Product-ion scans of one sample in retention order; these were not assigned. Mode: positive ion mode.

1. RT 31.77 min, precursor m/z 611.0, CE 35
303.2 (30%) 449.0 (100%) 450.0 (2%)

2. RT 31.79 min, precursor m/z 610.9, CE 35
303.1 (26%) 449.0 (100%)

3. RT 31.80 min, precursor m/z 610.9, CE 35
303.2 (28%) 449.0 (100%)

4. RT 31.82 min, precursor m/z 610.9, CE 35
303.1 (26%) 449.0 (100%)

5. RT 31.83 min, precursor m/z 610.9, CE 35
303.1 (27%) 449.0 (100%)

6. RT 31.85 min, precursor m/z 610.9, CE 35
303.2 (24%) 397.3 (2%) 449.0 (100%)

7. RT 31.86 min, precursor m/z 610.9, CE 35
303.1 (29%) 397.2 (3%) 449.0 (100%) 465.1 (2%)

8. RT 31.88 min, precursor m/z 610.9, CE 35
303.2 (28%) 397.2 (3%) 449.0 (100%) 465.1 (2%)

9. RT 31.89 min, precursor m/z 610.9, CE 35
303.1 (26%) 397.2 (4%) 449.0 (100%) 465.0 (2%)

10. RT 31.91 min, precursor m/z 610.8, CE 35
303.1 (26%) 397.2 (6%) 448.9 (100%)

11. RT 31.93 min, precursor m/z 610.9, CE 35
303.1 (31%) 397.2 (8%) 448.4 (11%) 449.0 (100%)

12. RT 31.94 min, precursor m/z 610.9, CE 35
303.1 (27%) 397.2 (9%) 398.2 (2%) 448.9 (100%)

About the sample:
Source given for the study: Lotus japonicus
MS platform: LTQ-FT (Thermo Fisher Scientific)
Run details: ecotype: B-129; organism: Lotus japonicus; tissue: flower
Dataset: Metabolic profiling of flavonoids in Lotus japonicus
